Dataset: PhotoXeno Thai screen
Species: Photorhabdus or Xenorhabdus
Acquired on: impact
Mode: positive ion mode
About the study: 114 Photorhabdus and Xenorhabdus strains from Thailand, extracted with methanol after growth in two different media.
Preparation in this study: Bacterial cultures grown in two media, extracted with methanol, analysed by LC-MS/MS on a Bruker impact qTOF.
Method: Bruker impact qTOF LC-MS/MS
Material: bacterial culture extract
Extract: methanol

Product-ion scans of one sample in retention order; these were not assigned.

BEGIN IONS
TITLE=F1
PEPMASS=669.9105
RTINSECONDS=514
469.3026 100
370.2335 98
329.1820 86
356.2184 39
342.2386 38
187.1076 38
442.2667 34
326.2439 34
129.1014 29
470.3040 24
582.3854 23
253.1549 23
371.2360 21
656.3973 19
330.1853 17
563.3478 16
439.3285 16
328.2231 16
258.1456 15
214.1438 14
256.1654 13
271.1655 11
END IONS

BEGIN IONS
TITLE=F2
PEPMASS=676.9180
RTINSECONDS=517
384.2491 100
483.3177 97
329.1821 76
267.1704 57
370.2345 42
187.1077 40
285.1809 39
442.2659 31
596.4011 30
356.2549 26
253.1550 25
484.3194 23
326.2441 21
385.2529 20
570.3550 18
676.9249 17
656.3968 17
342.2375 15
330.1846 15
271.1655 14
143.1174 14
196.1329 12
END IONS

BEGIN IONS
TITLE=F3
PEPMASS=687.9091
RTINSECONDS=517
159.0918 100
388.1658 87
302.1496 86
285.1229 77
317.1498 47
360.1704 44
687.9114 36
384.2493 34
483.3171 30
574.2437 30
267.1696 23
116.0693 21
257.1292 21
389.1685 21
340.2594 21
453.3426 20
326.2430 19
373.1651 19
370.2346 17
187.1085 17
303.1519 16
546.2501 15
END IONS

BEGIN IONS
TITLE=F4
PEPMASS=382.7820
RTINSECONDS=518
326.2433 100
130.0649 88
364.1306 85
213.1583 37
327.2494 26
142.0857 25
373.1344 25
303.1009 24
227.1735 21
136.9743 21
220.1636 18
382.7851 18
114.0914 17
312.2281 14
221.0960 12
129.1023 12
360.8522 11
131.0683 11
185.1653 9
101.0002 9
230.9614 9
214.9889 8
END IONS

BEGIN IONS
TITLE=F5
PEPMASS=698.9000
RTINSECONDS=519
326.2440 100
340.2596 84
453.3435 76
580.4429 30
327.2478 21
467.3577 19
695.8983 17
354.2749 16
454.3446 16
341.2615 15
696.3995 14
698.9019 14
213.1591 13
581.4451 10
227.1751 10
210.1492 9
100.1107 7
696.9036 6
156.1016 6
159.0913 6
142.0856 6
468.3606 6
END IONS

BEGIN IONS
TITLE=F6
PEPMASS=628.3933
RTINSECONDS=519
384.2496 100
370.2338 69
364.1295 67
267.1703 65
232.1301 61
483.3201 44
285.1774 40
302.1492 34
497.3283 34
161.0927 33
341.2657 28
156.1012 27
298.1784 27
214.1428 26
371.2545 26
429.2820 24
258.1449 23
486.8066 21
561.4380 21
143.1165 20
469.3043 20
211.1475 20
END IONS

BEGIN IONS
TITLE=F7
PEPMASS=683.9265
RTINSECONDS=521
159.0918 100
388.1655 64
285.1235 52
360.1705 45
302.1498 45
317.1497 27
116.0696 24
574.2445 23
130.0644 21
257.1286 15
225.1021 13
546.2493 12
202.0862 12
373.1658 11
661.3125 10
170.0604 10
345.1706 8
503.2288 7
187.0861 7
174.0913 6
214.0978 6
242.1287 6
END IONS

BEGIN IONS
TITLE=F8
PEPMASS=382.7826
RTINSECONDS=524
130.0640 100
364.1317 95
326.2425 46
276.7110 43
220.1677 27
269.1724 21
129.1014 19
268.1336 18
327.2431 17
365.1353 17
142.0854 15
363.2548 15
185.1655 14
130.0863 13
303.1003 13
330.1300 11
213.1582 11
95.0846 11
277.2111 11
362.9276 10
221.0970 10
100.0732 10
END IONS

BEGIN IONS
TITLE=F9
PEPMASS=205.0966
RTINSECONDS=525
115.0531 100
203.0847 65
202.0776 64
155.0599 48
127.0532 36
190.0777 31
128.0608 29
116.0571 17
165.0733 16
143.0459 16
189.0677 15
146.0658 14
179.0865 14
105.0444 14
160.9702 12
128.1042 12
191.0796 12
118.0400 12
103.0525 10
157.0429 10
132.0795 9
139.0225 9
END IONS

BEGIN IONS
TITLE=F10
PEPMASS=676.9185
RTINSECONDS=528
370.2337 100
483.3174 65
329.1820 60
342.2389 32
187.1081 27
442.2660 21
129.1014 20
596.4012 19
253.1550 19
371.2368 18
484.3198 16
656.3969 14
570.3561 12
214.1440 12
271.1656 11
330.1858 10
258.1451 9
676.9227 9
270.1814 8
570.8572 8
298.1764 7
555.3491 7
END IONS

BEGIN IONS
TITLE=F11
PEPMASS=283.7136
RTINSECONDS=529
220.0882 100
192.0937 31
221.0920 20
205.1004 15
203.0849 12
235.1110 11
193.0978 6
191.0848 5
236.1144 5
END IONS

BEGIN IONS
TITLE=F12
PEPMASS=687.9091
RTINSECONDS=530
370.2339 100
483.3183 67
687.9118 48
343.1974 46
342.2391 40
201.1239 35
129.1014 32
187.1073 29
371.2360 29
302.1496 24
253.1546 23
214.1444 22
388.1657 21
484.3208 19
159.0915 17
456.2822 16
596.4011 14
384.2491 14
285.1239 14
329.1824 14
271.1654 13
581.3458 13
END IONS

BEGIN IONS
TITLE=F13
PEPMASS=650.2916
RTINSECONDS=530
159.0911 100
321.1589 84
120.0798 77
349.1552 76
647.3721 56
285.1240 51
317.1492 50
302.1495 44
116.0686 42
647.8694 31
114.0526 29
535.2365 27
350.1581 25
154.0851 24
334.1516 24
388.1614 23
130.0640 23
303.1498 22
263.1379 19
326.2454 19
196.1306 18
650.2955 17
END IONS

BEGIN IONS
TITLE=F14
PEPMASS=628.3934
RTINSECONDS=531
370.2333 100
483.3181 57
232.1284 50
342.2389 41
129.1018 37
271.1663 25
345.2140 23
484.3219 22
253.1551 21
214.1460 18
233.1344 18
559.3394 15
371.2364 12
596.4025 12
143.0814 11
560.3454 11
619.9092 11
429.2670 10
298.1772 10
161.0910 10
196.1327 9
187.1482 8
END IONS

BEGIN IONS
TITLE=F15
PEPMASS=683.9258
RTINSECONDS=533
384.2494 100
267.1702 61
329.1824 53
285.1810 42
497.3336 42
187.1077 31
483.3175 26
356.2540 25
343.1979 24
370.2340 24
442.2667 21
385.2525 20
201.1234 13
498.3363 13
577.3651 12
610.4180 12
298.1756 12
143.1175 11
214.1431 11
683.9317 11
656.3969 10
268.1734 9
END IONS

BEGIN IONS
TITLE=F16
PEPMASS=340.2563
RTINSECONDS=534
326.2448 100
220.1686 84
276.7094 51
100.1111 41
150.1292 38
196.1331 26
114.0917 26
220.0887 22
213.1599 22
134.9587 19
277.2140 17
340.2594 15
129.1035 14
164.1292 13
227.1756 13
142.0845 12
214.1648 12
204.1528 11
128.1067 10
327.2513 10
185.1643 10
235.1092 9
END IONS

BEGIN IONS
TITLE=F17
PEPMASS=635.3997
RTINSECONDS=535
384.2496 100
267.1705 89
232.1288 84
497.3334 52
285.1826 50
356.2545 29
345.2121 25
385.2501 25
483.3185 24
498.3371 22
429.2681 16
458.3009 15
633.2697 15
559.3412 15
246.1436 15
370.2374 14
143.1171 13
529.3412 13
359.2301 13
298.1766 12
268.1732 12
610.4114 12
END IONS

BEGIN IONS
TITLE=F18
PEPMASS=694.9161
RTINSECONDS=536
384.2488 100
267.1697 65
497.3324 50
285.1812 46
694.9197 45
343.1980 31
187.1078 31
356.2528 27
385.2530 25
201.1237 25
498.3365 15
214.1437 15
456.2820 14
610.4155 13
329.1812 13
588.3531 13
268.1728 12
196.1322 11
143.1168 11
370.2337 8
588.8545 8
483.3163 8
END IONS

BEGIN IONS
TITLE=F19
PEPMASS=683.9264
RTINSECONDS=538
384.2495 100
497.3330 64
329.1816 60
267.1700 54
285.1810 34
187.1080 30
356.2538 22
610.4172 21
385.2521 20
498.3370 19
577.3636 19
442.2651 19
683.9322 13
143.1173 12
656.3959 11
577.8660 10
214.1436 10
268.1735 9
196.1326 9
330.1866 9
682.3199 9
483.3177 8
END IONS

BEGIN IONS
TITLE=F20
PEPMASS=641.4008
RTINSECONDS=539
370.2344 100
258.1451 77
483.3176 75
371.2320 47
342.2384 44
129.1017 27
484.3172 25
253.1543 23
585.3587 18
214.1438 17
534.8391 15
298.1761 13
143.0808 12
116.0699 12
270.1817 11
271.1649 11
596.4009 10
259.1487 9
372.2367 9
187.1080 9
343.2409 8
485.3165 8
END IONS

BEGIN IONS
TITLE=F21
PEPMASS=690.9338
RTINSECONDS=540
384.2505 100
370.2339 84
201.1232 75
326.2437 66
267.1704 61
483.3184 58
497.3335 57
343.1979 54
340.2592 49
302.1505 46
214.1440 42
342.2395 41
453.3439 37
388.1661 36
285.1825 34
253.1540 31
159.0920 29
356.2533 27
271.1646 25
196.1309 23
437.1881 23
689.3008 23
END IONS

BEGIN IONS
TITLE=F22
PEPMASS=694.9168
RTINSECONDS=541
201.1233 100
694.9210 69
370.2332 66
483.3163 46
342.2391 32
384.2484 31
437.1964 29
343.1974 26
253.1522 25
267.1692 25
371.2364 22
588.3539 20
214.1444 18
497.3328 16
629.8723 16
129.1011 15
365.1788 15
478.2640 15
285.1805 14
692.3962 13
272.1593 12
270.1803 10
END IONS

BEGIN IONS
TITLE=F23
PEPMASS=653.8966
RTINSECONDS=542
338.2300 100
389.7944 49
333.2511 28
356.2188 26
455.2873 25
119.0853 25
339.2348 22
129.1005 21
370.2354 20
326.2435 19
390.2943 19
456.2890 17
437.1989 16
235.1775 16
328.2234 15
276.7087 14
258.1487 13
415.2143 13
239.1379 12
214.1422 12
187.1076 11
135.0808 11
END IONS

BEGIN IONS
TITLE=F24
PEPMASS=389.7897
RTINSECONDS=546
276.7108 100
333.2519 82
220.1670 71
326.2445 60
277.2115 52
142.0857 43
213.1593 28
196.1343 22
149.0222 21
340.2588 21
333.7516 21
114.0911 20
132.1031 20
235.1788 20
308.9758 18
214.9870 18
136.9737 17
129.1024 17
327.2452 17
248.9720 16
370.2967 16
185.1646 16
END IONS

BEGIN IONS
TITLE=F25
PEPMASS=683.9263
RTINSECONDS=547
370.2342 100
483.3173 72
343.1984 65
201.1233 38
342.2381 38
253.1542 25
456.2816 24
596.4010 22
437.1939 21
670.4119 21
129.1020 19
484.3181 19
683.9305 17
371.2371 17
214.1437 16
344.1996 15
271.1649 15
272.1633 14
577.3638 14
569.3668 11
438.1977 9
597.4031 9
END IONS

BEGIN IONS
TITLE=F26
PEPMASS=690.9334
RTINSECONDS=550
384.2490 100
497.3336 62
343.1978 61
267.1703 60
285.1813 44
201.1231 37
356.2536 24
456.2824 23
385.2512 20
610.4165 20
498.3360 18
690.9393 13
344.2021 12
584.3691 12
268.1729 11
584.8730 11
196.1328 10
670.4118 10
143.1177 10
272.1603 10
214.1435 9
370.2339 9
END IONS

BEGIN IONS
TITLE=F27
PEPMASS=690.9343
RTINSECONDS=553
384.2496 100
343.1973 67
497.3335 56
267.1710 53
201.1233 43
285.1801 36
356.2541 27
385.2524 21
610.4174 21
456.2822 21
498.3365 17
690.9403 15
584.3728 14
214.1431 14
611.4188 13
268.1729 12
143.1171 10
670.4109 10
344.1999 10
196.1334 10
569.3655 9
437.1957 8
END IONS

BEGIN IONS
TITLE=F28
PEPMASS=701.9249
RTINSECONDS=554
701.9274 100
384.2494 71
497.3331 60
201.1234 57
267.1699 57
285.1806 41
357.2139 31
385.2499 28
215.1400 27
356.2560 25
143.1165 21
498.3336 20
610.4161 19
365.1768 19
268.1705 17
358.2172 13
343.1951 13
284.1972 12
637.3830 12
564.5035 12
595.3657 12
214.1459 11
END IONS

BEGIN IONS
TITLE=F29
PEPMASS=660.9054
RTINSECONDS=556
370.2335 100
253.1545 86
129.1013 59
342.2386 42
214.1433 40
187.1082 37
196.1329 37
329.1818 34
186.1491 28
469.3008 28
271.1656 26
256.1658 17
371.2363 16
442.2670 15
254.1569 13
182.1176 13
143.0812 13
157.0969 12
324.2277 12
335.1262 11
258.1439 11
200.1267 10
END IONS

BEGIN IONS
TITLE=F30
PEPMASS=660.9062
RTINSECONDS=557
370.2332 100
469.3018 72
342.2386 39
253.1546 30
129.1014 29
554.3423 23
356.2182 22
214.1441 21
271.1646 20
470.3044 20
371.2365 18
329.1823 17
554.8446 16
660.9103 16
186.1483 15
651.9070 12
561.3489 12
442.2654 12
256.1660 9
555.3481 9
328.2227 8
157.0971 8
END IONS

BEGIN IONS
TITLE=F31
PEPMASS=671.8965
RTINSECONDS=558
671.8997 100
326.2440 55
370.2336 51
469.3023 43
565.3345 30
214.1436 29
129.1015 28
253.1550 28
342.2388 26
356.2176 26
439.3279 22
572.3417 19
328.2225 17
186.1484 16
239.1379 16
565.8368 15
200.1274 13
371.2383 13
662.8950 10
494.2956 9
271.1656 9
196.1325 9
END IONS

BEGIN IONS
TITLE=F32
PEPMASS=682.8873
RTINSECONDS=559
682.8922 100
679.8848 69
680.3854 54
680.8879 24
326.2451 8
671.9003 3
657.8699 3
679.9728 3
END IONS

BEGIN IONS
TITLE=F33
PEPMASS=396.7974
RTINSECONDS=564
350.1724 100
326.2448 68
276.7080 59
340.2586 56
220.1680 50
142.0864 43
333.2513 38
327.2443 34
332.1638 34
213.1608 32
196.1351 30
283.7203 26
304.1688 23
236.1051 23
264.1026 23
393.3048 23
378.1685 22
175.0337 21
186.1261 21
351.1785 20
132.1002 18
276.1053 18
END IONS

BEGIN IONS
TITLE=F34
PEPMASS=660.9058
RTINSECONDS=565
370.2332 100
469.3019 61
342.2389 45
253.1546 38
554.3425 34
129.1013 32
214.1438 27
371.2368 22
271.1649 18
470.3053 18
186.1487 16
329.1821 15
554.8438 14
196.1337 12
256.1656 11
660.9119 10
555.3477 9
343.2423 8
651.9049 7
442.2666 7
652.4068 6
525.8329 6
END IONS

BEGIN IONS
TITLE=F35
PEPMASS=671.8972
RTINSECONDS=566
370.2331 100
671.9003 95
469.3027 59
326.2431 55
342.2383 53
565.3322 45
214.1440 42
129.1014 39
253.1558 38
371.2361 32
439.3255 27
565.8347 21
487.2884 21
271.1636 20
186.1483 19
470.3082 15
356.2168 14
536.8245 14
662.8945 12
566.3350 12
256.1661 12
327.2491 11
END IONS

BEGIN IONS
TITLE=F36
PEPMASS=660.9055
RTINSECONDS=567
370.2340 100
469.3015 95
356.2187 61
129.1018 55
342.2395 38
328.2233 35
253.1547 32
554.3432 30
214.1438 27
371.2356 23
329.1819 22
470.3049 22
239.1394 21
554.8466 18
186.1493 18
660.9118 18
651.9055 17
442.2657 15
172.1326 14
271.1653 14
187.1073 13
200.1279 13
END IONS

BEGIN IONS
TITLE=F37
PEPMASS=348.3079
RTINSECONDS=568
289.2639 100
290.2671 18
348.3121 14
134.0830 6
END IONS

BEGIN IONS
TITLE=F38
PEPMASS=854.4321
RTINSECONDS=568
854.4358 100
437.1941 97
438.1967 35
741.3517 8
439.1998 5
END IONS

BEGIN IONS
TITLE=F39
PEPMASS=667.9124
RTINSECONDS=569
370.2335 100
129.1016 85
253.1540 65
196.1332 62
469.3028 43
342.2381 42
239.1400 39
356.2174 33
186.1490 31
214.1434 30
271.1648 26
201.1246 24
572.3433 24
343.1962 24
328.2238 23
258.2795 22
240.2674 21
371.2362 20
200.1297 19
182.1183 19
494.2999 18
326.2447 17
END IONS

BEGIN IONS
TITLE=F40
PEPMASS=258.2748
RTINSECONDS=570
191.0854 100
240.2677 65
192.0930 50
220.0887 36
202.0783 20
203.0848 19
241.2713 13
219.0818 11
167.0720 9
204.0927 8
97.1003 7
115.0535 5
190.0776 5
END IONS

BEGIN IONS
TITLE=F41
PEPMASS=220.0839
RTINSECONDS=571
191.0854 100
192.0916 30
189.0698 18
190.0771 16
165.0699 15
END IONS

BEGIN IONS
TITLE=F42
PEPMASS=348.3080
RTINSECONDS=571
289.2634 100
348.3131 24
290.2668 22
220.0879 10
192.0937 6
331.2861 6
END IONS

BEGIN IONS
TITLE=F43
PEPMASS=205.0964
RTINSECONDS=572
203.0851 100
202.0779 93
155.0599 50
190.0774 46
127.0534 36
189.0701 33
128.0608 26
178.0774 25
165.0697 11
191.0815 8
142.0405 7
145.0643 7
115.0536 7
114.0453 6
126.0454 6
156.0631 5
179.0833 5
201.0696 5
END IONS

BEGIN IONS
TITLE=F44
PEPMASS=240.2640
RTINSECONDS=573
203.0811 100
221.0915 93
204.0904 80
193.0941 77
192.0890 70
222.0933 56
191.0844 50
205.0963 49
190.0772 43
115.0524 40
202.0780 38
154.0743 35
194.0970 35
206.1045 34
120.0808 31
220.0851 27
178.0762 25
103.0536 20
179.0795 19
127.0548 19
128.0619 18
121.0638 17
END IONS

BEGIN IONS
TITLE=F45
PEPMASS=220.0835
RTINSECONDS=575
191.0855 100
192.0917 34
189.0699 14
190.0774 12
165.0699 9
193.0963 5
END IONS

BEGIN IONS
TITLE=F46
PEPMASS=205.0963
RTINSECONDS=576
203.0849 100
202.0776 83
190.0773 49
155.0598 47
127.0536 36
189.0699 33
128.0607 23
178.0777 20
165.0698 13
191.0818 8
142.0413 7
115.0530 6
156.0629 6
126.0454 6
201.0701 6
114.0453 6
145.0641 5
179.0835 5
END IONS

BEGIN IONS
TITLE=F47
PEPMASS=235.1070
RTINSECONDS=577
202.0778 100
220.0882 85
203.0849 60
191.0854 59
192.0923 34
219.0804 26
204.0913 21
221.0909 13
115.0526 10
190.0773 9
205.0995 7
193.0961 6
155.0602 5
231.0795 5
165.0711 5
105.0321 4
178.0781 4
END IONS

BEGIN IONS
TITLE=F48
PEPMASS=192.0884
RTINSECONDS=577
192.0921 100
189.0700 82
190.0769 43
165.0704 37
115.0535 7
166.0742 6
178.0777 4
END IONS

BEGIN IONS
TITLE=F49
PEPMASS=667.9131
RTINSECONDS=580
370.2332 100
483.3166 57
253.1549 33
342.2383 32
561.3497 26
214.1431 25
371.2362 21
129.1014 20
561.8527 18
271.1651 16
667.9186 16
186.1489 14
484.3198 13
329.1825 11
384.2503 10
196.1334 8
326.2434 8
442.2664 8
658.9129 8
270.1811 7
343.2420 7
596.4008 7
END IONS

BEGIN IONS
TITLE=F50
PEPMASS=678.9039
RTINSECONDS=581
678.9080 100
370.2348 87
483.3164 47
214.1432 39
253.1544 35
342.2399 34
572.3432 32
572.8456 29
400.2458 28
129.1019 28
271.1661 26
371.2350 23
494.2942 20
186.1483 20
543.8288 14
484.3180 13
579.3505 12
670.4068 12
669.9043 11
254.1590 10
544.3320 9
384.2470 9
END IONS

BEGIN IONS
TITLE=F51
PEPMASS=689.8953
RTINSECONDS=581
689.9014 100
686.8927 56
687.3937 45
687.8967 18
688.3914 9
342.2382 7
340.2604 4
326.2457 4
679.4103 3
370.2343 3
132.1019 3
678.9066 2
655.8743 2
END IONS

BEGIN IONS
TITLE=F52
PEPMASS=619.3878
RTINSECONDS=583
483.3171 100
370.2330 95
342.2391 69
267.1702 62
281.1176 60
384.2493 59
253.1569 50
186.1491 46
232.1278 46
214.1421 41
220.0865 39
484.3213 39
512.8243 37
285.1794 34
356.2582 34
227.1782 32
352.2438 32
449.6547 31
449.1553 30
385.2518 29
129.1018 27
616.4086 27
END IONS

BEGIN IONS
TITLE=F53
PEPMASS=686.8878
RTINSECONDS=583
686.8918 100
353.2483 37
352.2448 33
340.2590 15
326.2444 11
354.2513 8
370.2328 8
253.1541 7
483.3165 6
342.2383 5
330.2648 5
132.1030 5
453.3434 4
566.4275 4
551.8199 4
678.9068 4
342.2628 4
579.8543 4
214.1415 4
665.8870 3
271.1625 3
343.2421 3
END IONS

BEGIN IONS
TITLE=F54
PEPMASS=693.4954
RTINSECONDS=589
690.4012 100
689.8989 87
364.2458 69
352.2463 44
690.9030 38
691.4056 15
365.2473 10
187.1081 9
253.1563 8
353.2522 7
196.1328 5
351.2612 5
342.2384 5
END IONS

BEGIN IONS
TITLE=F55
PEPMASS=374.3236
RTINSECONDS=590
315.2801 100
374.3284 27
132.1009 21
316.2792 19
150.0577 19
129.1013 17
114.0895 15
147.1125 15
111.0416 14
369.2881 14
134.0363 13
224.0816 13
255.1746 12
268.2641 12
104.0525 12
195.0674 12
112.0832 11
133.0392 11
135.0460 11
359.2636 11
360.7672 11
95.0841 10
END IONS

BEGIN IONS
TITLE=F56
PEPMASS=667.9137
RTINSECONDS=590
370.2338 100
483.3172 59
342.2386 38
214.1441 24
561.3514 24
253.1551 21
129.1016 20
371.2372 18
561.8523 16
271.1654 15
484.3206 15
186.1490 13
667.9188 11
329.1812 10
343.2432 9
596.4002 8
270.1817 8
659.4164 8
196.1327 8
658.9132 7
267.1696 7
384.2489 7
END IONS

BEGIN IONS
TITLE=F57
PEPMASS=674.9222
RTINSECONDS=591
370.2341 100
483.3171 66
342.2391 40
214.1442 32
384.2486 29
326.2446 29
253.1549 28
568.3602 25
129.1018 24
186.1488 20
371.2369 20
568.8588 19
484.3209 19
439.3266 15
267.1706 15
285.1814 13
196.1336 12
271.1652 12
343.1996 12
674.9244 11
343.2433 8
596.4029 8
END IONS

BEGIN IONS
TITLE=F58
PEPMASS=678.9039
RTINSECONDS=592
370.2343 100
483.3178 56
678.9075 37
129.1020 32
253.1548 31
214.1442 28
384.2492 28
342.2408 25
186.1488 22
267.1710 21
568.3604 18
568.8625 16
340.2590 16
196.1333 14
371.2381 14
285.1824 12
271.1655 12
356.2557 12
484.3212 12
569.3610 11
270.1813 10
572.3424 10
END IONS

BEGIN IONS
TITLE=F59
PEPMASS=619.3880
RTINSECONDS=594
370.2338 100
483.3182 85
364.2459 69
214.1445 51
186.1489 48
253.1539 40
371.2362 35
270.1776 29
280.2259 27
456.2826 26
512.8307 25
365.2485 24
324.2291 23
342.2393 23
619.3923 23
232.1271 21
413.2607 21
345.2149 20
129.1030 19
271.1640 18
484.3167 18
562.8516 17
END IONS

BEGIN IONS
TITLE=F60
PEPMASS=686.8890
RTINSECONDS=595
686.8924 100
267.1708 30
196.1327 24
370.2324 21
384.2491 21
214.1435 14
253.1535 14
579.8491 13
186.1497 13
483.3186 13
326.2421 12
285.1803 12
342.2425 11
129.1014 11
338.6690 9
340.2598 8
356.2523 8
171.1123 8
270.1834 8
95.0842 8
185.1668 7
579.3480 7
END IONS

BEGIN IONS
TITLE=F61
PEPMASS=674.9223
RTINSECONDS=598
384.2491 100
267.1704 83
285.1806 45
497.3335 34
356.2538 28
196.1330 24
568.3600 23
214.1444 19
385.2536 18
143.1171 16
268.1744 14
370.2341 13
326.2445 13
568.8607 13
674.9261 12
329.1812 11
483.3166 11
186.1485 11
498.3352 10
171.1133 9
532.8392 8
357.2580 7
END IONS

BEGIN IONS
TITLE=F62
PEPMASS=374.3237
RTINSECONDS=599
315.2790 100
374.3279 33
316.2820 17
288.2672 16
127.0158 14
104.0516 9
220.0893 7
143.1170 6
316.3122 6
357.3023 6
147.1104 6
317.2827 5
147.0902 5
129.1004 5
101.0586 4
139.1097 4
END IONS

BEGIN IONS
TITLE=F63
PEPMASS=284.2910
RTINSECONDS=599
220.0885 100
192.0932 90
191.0853 68
203.0847 29
202.0772 24
193.0966 21
221.0916 18
205.0995 14
204.0928 13
219.0801 8
115.0533 7
190.0767 7
235.1121 6
266.2845 4
142.0424 4
165.0691 4
END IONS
